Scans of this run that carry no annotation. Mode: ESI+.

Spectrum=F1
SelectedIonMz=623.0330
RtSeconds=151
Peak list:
267.9423[116],289.9433[205],290.9273[113],311.9490[127],331.9532[293],
333.9490[108],351.9607[182],373.9641[165],393.9716[568],413.9776[228],
415.9737[207],455.9888[300],475.9941[384],477.9904[452],540.0049[730],
558.0169[247],623.0317[1000]

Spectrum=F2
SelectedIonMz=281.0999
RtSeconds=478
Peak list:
70.0637[48],84.0804[72],165.1376[43],195.0628[177],281.0997[1000]

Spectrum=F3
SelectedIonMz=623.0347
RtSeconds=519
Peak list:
86.0958[76],125.9913[140],269.9359[119],287.9484[110],289.9436[186],
290.9300[107],309.9508[117],331.9545[247],351.9600[171],393.9702[436],
413.9779[250],415.9728[206],455.9873[216],475.9947[264],477.9900[380],
540.0070[788],558.0165[239],623.0319[1000]

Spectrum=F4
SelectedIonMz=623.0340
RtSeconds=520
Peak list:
86.0958[87],125.9917[164],269.9367[157],287.9452[126],289.9433[161],
290.9271[119],311.9469[90],331.9527[265],351.9589[268],353.9565[159],
393.9708[462],413.9774[239],415.9734[237],455.9868[267],457.9818[99],
475.9942[339],477.9908[410],540.0070[802],558.0162[280],623.0327[1000]

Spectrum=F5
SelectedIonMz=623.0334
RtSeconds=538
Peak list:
125.9914[146],269.9370[127],289.9444[140],331.9551[290],351.9612[193],
393.9711[393],413.9769[246],415.9737[198],455.9876[312],457.9840[93],
475.9958[298],477.9911[473],540.0070[842],558.0167[273],623.0333[1000]

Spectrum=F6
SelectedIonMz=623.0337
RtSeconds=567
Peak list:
125.9920[89],155.0096[180],269.9378[154],289.9440[164],290.9277[96],
297.2442[170],329.9584[123],331.9537[205],333.9520[97],351.9594[176],
373.9649[86],393.9707[416],413.9778[236],415.9729[201],455.9896[263],
475.9950[330],477.9896[346],540.0062[732],558.0167[276],623.0312[1000]

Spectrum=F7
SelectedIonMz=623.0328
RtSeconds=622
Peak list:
125.9915[94],269.9367[152],287.9473[104],289.9421[119],290.9305[110],
291.9393[134],331.9542[234],333.9511[105],351.9594[209],352.9456[114],
353.9572[79],393.9707[389],413.9782[266],415.9725[179],455.9882[229],
475.9951[260],477.9918[376],540.0062[770],541.0081[115],558.0150[221],
623.0333[1000]

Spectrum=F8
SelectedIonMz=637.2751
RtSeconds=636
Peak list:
95.0856[51],97.1014[33],98.9839[135],121.1015[42],155.0101[333],
173.0208[32],229.0468[53],234.9777[43],247.0578[71],309.0127[31],
311.2578[1000],312.2612[197],313.2730[106],447.2501[42],465.2598[33],
619.2635[43],637.2753[44]

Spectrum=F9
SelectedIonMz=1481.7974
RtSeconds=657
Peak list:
278.1351[83],313.2733[92],393.2402[189],394.2439[32],425.2998[148],
436.2835[174],437.2840[36],450.2197[314],451.2226[66],454.2928[81],
565.2543[44],597.3846[72],608.2952[1000],609.2998[238],610.3008[52],
684.4168[32],874.5105[230],875.5148[100],1481.7981[957]

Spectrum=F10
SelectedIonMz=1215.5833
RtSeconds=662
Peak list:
313.2746[58],393.2403[160],436.2822[166],437.2861[32],454.2935[65],
565.2521[37],608.2958[1000],609.2999[270],610.3007[52],1215.5803[703]

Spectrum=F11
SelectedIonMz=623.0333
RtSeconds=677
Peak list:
98.9841[61],142.0272[72],155.0101[561],313.2746[90],327.2903[887],
328.2932[159],393.9719[104],450.2976[167],463.2793[97],475.9914[98],
477.9905[191],481.2942[137],540.0061[410],558.0195[150],623.0335[1000]

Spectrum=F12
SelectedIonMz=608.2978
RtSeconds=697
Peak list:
81.0696[35],85.1003[30],95.0861[47],98.9839[170],155.0102[240],
173.0215[140],216.0626[67],234.9768[128],239.2370[35],252.9890[36],
291.0042[51],313.2738[1000],314.2771[160],590.2838[40],608.2946[729]

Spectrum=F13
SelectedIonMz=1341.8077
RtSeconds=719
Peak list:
191.1025[40],260.1238[104],278.1342[326],279.1390[35],299.2574[49],
393.3130[95],411.3226[111],432.2096[79],440.2757[63],450.2187[1000],
451.2228[179],453.3325[387],454.3362[89],625.4151[168],626.4211[50],
712.4484[105],884.5304[51],902.5407[401],903.5457[170],1341.8101[995]

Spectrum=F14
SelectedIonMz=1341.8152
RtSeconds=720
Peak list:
128.0700[36],191.1017[36],260.1247[109],278.1347[293],299.2584[39],
393.3119[79],411.3204[83],432.2092[76],440.2729[62],450.2196[1000],
451.2222[192],453.3336[405],454.3359[111],495.3407[35],625.4175[149],
626.4185[63],712.4497[104],713.4488[44],884.5303[41],902.5419[427],
903.5466[142],1341.8107[960]

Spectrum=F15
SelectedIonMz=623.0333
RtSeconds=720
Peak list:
125.9914[128],155.0105[105],269.9380[156],287.9457[112],289.9427[187],
291.9390[115],327.2888[427],331.9529[295],351.9608[244],373.9654[118],
393.9714[436],413.9778[243],415.9734[203],455.9860[260],475.9944[358],
477.9879[568],540.0057[811],558.0194[279],623.0312[1000]

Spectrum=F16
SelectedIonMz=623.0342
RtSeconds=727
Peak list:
98.9848[38],155.0102[133],173.0211[129],216.0643[35],234.9771[56],
291.0034[59],309.0129[49],327.0258[67],327.2894[1000],328.2941[195],
477.9888[51],540.0076[159],558.0167[42],623.0325[295]

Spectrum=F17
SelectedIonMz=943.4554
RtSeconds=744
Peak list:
313.2743[124],314.2757[74],398.0873[56],412.1037[217],413.1080[56],
440.0990[108],485.1195[95],503.1303[125],504.1328[31],666.3265[117],
667.3328[42],753.3584[40],941.4562[70],943.4542[1000]

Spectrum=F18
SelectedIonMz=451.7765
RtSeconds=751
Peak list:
81.0700[34],85.1013[30],86.0616[31],95.0855[53],98.9844[33],
109.1017[39],216.0639[38],282.2787[96],311.2574[32],313.2737[1000],
314.2767[137],393.2404[52],436.2826[126]

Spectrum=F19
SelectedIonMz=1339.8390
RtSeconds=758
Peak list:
191.1025[44],260.1237[93],278.1344[352],313.2747[80],377.3163[45],
395.3271[212],396.3297[38],432.2082[75],437.3376[278],438.3395[87],
450.2191[1000],451.2224[169],452.2279[37],454.2907[119],455.2964[40],
479.3488[45],609.4223[116],610.4261[37],696.4554[79],886.5455[337],
887.5490[155],1339.8292[804]

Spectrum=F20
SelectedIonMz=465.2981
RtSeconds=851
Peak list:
81.0333[1000],113.0348[515],193.0602[53],335.2585[102]

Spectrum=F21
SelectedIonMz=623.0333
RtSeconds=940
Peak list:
125.9913[122],261.1270[99],269.9366[124],287.9479[80],289.9437[160],
290.9270[110],291.9386[84],329.9592[77],331.9546[205],333.9500[90],
351.9604[163],353.9552[93],393.9709[386],413.9766[238],415.9719[189],
455.9896[232],475.9942[309],477.9895[427],540.0062[725],541.0066[81],
558.0162[271],623.0314[1000]

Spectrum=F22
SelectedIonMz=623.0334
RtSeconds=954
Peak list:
269.9382[146],287.9475[97],289.9427[152],290.9267[102],291.9390[110],
309.9510[88],329.9585[91],331.9528[255],351.9601[171],353.9537[92],
373.9635[85],393.9702[421],413.9770[265],415.9710[188],455.9875[285],
457.9829[101],475.9939[350],477.9892[442],540.0054[831],541.0087[87],
558.0164[334],623.0315[1000]

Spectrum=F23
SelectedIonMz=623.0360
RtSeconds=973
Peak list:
115.0865[185],125.9915[98],289.9438[146],290.9286[96],331.9542[224],
351.9583[225],373.9650[99],393.9698[379],413.9762[264],415.9731[224],
455.9896[265],475.9938[259],477.9886[289],540.0056[686],558.0159[225],
623.0312[1000]

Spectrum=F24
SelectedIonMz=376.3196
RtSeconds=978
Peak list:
105.0697[159],358.3104[41],376.3186[1000]

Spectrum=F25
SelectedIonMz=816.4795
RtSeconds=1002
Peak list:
81.0689[37],95.0858[63],109.1005[38],142.0265[47],155.0100[256],
211.2056[45],237.2202[70],271.2290[48],285.2426[1000],286.2454[154],
311.2586[596],312.2616[143],313.2722[82],408.2503[64],434.2656[54],
657.4478[94],816.4763[711]

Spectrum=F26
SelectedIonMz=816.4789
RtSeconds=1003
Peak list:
95.0853[40],155.0104[312],211.2055[54],285.2425[1000],286.2457[169],
311.2582[522],312.2631[103],313.2732[74],434.2687[65],657.4476[85],
816.4775[795]

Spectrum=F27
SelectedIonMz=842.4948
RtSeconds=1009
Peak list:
135.1168[32],155.0101[127],219.2101[34],237.2212[60],311.2578[1000],
312.2611[203],434.2665[68],683.4650[30],842.4916[453]

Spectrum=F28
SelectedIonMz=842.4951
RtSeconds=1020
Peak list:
155.0101[144],237.2214[69],280.2634[33],311.2579[1000],312.2621[195],
434.2662[50],683.4633[44],842.4919[469]

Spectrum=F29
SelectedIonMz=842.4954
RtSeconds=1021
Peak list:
142.0262[35],155.0106[166],237.2222[69],280.2633[31],311.2581[1000],
312.2617[192],434.2673[67],683.4657[43],842.4935[509]

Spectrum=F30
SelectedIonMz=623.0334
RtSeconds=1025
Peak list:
125.9907[85],269.9377[104],289.9432[176],290.9268[105],291.9392[86],
311.9472[74],331.9531[219],351.9601[167],353.9558[84],373.9657[74],
393.9717[372],395.9669[76],413.9768[255],415.9712[213],455.9870[228],
457.9847[89],475.9929[289],477.9885[401],540.0059[804],541.0092[93],
558.0168[301],623.0323[1000]

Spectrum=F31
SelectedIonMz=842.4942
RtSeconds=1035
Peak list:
155.0099[187],237.2219[78],280.2627[30],311.2581[1000],312.2617[172],
434.2658[63],842.4920[527]

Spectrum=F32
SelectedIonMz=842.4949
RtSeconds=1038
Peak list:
135.1164[32],155.0104[195],237.2210[66],280.2645[43],311.2582[1000],
312.2619[176],434.2659[64],683.4623[49],842.4919[533]

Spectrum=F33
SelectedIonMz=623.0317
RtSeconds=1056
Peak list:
115.0860[163],125.9911[93],269.9378[119],287.9505[94],289.9425[155],
290.9271[111],291.9377[115],329.9587[90],331.9542[219],333.9480[80],
351.9596[161],353.9559[85],393.9706[402],413.9766[256],415.9736[152],
455.9874[316],475.9933[317],477.9889[405],540.0056[728],541.0094[93],
558.0157[234],623.0309[1000]

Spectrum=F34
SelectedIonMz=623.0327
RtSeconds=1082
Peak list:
115.0861[106],125.9916[96],269.9361[103],274.9331[103],287.9470[112],
289.9445[146],290.9258[83],331.9565[246],351.9598[160],393.9703[367],
411.9826[103],413.9755[271],415.9731[159],455.9870[227],475.9935[271],
477.9900[366],540.0068[753],558.0162[283],623.0297[1000]

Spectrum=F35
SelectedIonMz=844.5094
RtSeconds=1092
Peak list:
95.0852[31],142.0259[36],155.0104[156],237.2210[62],311.2579[174],
312.2644[30],313.2736[1000],314.2774[182],339.2917[50],434.2682[60],
685.4800[57],844.5084[564]

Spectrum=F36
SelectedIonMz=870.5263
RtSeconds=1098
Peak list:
95.0846[36],109.1007[36],135.1165[34],142.0274[32],155.0103[231],
219.2119[34],237.2210[59],280.2648[39],311.2578[305],312.2606[53],
313.2723[44],339.2896[1000],340.2924[215],434.2664[72],711.4976[60],
870.5251[671]

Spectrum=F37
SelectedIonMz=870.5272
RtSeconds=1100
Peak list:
95.0856[42],97.1005[33],123.1169[32],135.1170[43],142.0263[35],
155.0103[226],237.2210[86],280.2635[41],311.2591[269],312.2602[63],
313.2710[44],339.2891[1000],340.2925[229],434.2666[64],711.4949[61],
870.5239[722]

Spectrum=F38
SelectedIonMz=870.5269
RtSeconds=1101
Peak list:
95.0850[50],109.1012[33],135.1163[31],142.0264[38],155.0104[252],
237.2222[75],265.2531[35],280.2627[34],311.2578[320],312.2607[39],
313.2725[34],339.2896[1000],340.2932[173],434.2673[43],711.4936[49],
870.5250[667]

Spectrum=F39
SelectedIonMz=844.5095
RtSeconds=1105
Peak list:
155.0103[270],237.2212[69],311.2589[279],312.2608[51],313.2742[1000],
314.2775[182],434.2659[71],685.4752[61],844.5089[739]

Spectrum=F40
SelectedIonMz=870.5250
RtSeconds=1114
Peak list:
95.0847[45],155.0102[221],237.2205[81],280.2643[50],311.2578[307],
312.2636[72],339.2895[1000],340.2932[214],434.2681[52],711.4949[63],
870.5244[765]

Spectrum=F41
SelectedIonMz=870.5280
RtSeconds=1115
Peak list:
121.1012[42],135.1166[38],155.0101[257],237.2206[93],280.2639[47],
311.2573[316],312.2629[61],313.2731[64],339.2896[1000],340.2928[212],
434.2654[61],711.4944[59],870.5234[823]

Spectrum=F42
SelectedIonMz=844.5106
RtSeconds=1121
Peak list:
98.9836[55],155.0100[501],237.2216[73],239.2365[74],285.2443[71],
311.2578[597],312.2617[118],313.2741[1000],314.2760[209],844.5071[979]

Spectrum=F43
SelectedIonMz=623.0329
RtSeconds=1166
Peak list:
115.0859[101],289.9432[147],291.9398[133],292.9229[91],331.9543[202],
351.9610[139],393.9722[415],413.9784[252],415.9734[154],455.9877[228],
475.9940[339],477.9902[352],540.0056[675],558.0192[290],623.0320[1000]

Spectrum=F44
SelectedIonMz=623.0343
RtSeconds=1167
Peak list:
115.0850[124],125.9911[99],269.9367[98],289.9453[138],331.9550[265],
351.9605[161],393.9701[308],413.9775[225],415.9739[211],455.9887[248],
475.9933[251],477.9908[293],540.0053[685],541.0070[119],558.0156[204],
623.0317[1000]

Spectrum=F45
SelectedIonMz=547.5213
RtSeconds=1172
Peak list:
95.0854[35],210.1851[1000],211.1879[162],227.2108[161],547.5187[272]

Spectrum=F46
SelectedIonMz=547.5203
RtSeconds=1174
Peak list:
95.0852[49],210.1855[1000],211.1889[131],227.2123[178],547.5174[254]

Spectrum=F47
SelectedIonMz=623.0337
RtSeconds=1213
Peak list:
70.0643[122],115.0862[415],269.9379[164],289.9442[271],331.9558[230],
373.9640[137],393.9704[383],413.9755[234],455.9906[236],475.9949[336],
477.9910[500],540.0078[887],558.0161[367],623.0325[1000]

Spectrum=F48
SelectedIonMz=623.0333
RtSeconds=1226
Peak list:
115.0853[181],125.9909[150],269.9376[128],289.9443[135],331.9553[241],
351.9608[164],393.9704[440],413.9780[216],415.9719[218],455.9875[284],
475.9949[387],477.9909[338],540.0049[764],558.0172[292],623.0332[1000]

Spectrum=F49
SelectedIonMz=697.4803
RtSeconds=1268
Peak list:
70.0647[44],115.0866[313],694.5753[77],695.5740[152],697.4788[1000]

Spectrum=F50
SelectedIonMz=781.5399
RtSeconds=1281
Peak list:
115.0863[120],148.0044[55],779.5189[151],781.5363[1000]

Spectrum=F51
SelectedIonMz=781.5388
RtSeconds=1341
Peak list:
81.0692[25],115.0870[38],779.5178[53],781.5363[1000]

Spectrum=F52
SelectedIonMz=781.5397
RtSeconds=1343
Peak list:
115.0871[31],781.5358[1000]

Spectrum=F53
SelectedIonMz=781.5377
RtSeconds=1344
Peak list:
115.0871[17],781.5360[1000]

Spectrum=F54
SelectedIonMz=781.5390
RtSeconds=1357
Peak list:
115.0865[32],781.5365[1000]

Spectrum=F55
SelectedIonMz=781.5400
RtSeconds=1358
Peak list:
115.0872[43],781.5362[1000]

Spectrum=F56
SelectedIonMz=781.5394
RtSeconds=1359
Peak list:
115.0876[51],781.5359[1000]

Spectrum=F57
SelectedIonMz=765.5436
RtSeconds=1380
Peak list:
115.0867[131],765.5421[1000]

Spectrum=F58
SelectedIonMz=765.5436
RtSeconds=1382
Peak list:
115.0867[126],765.5413[1000]

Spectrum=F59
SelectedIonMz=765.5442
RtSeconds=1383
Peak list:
115.0866[107],765.5408[1000]

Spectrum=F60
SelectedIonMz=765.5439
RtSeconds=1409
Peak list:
70.0651[32],101.0712[94],115.0868[205],765.5397[1000]

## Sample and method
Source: Vibrio coralliilyticus
Acquired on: impact II
Extract: fresh (wet) material
Material: bacterial culture from coral isolate
Keywords: microbeMAAST, Burkholderia, Virbrio
Accession: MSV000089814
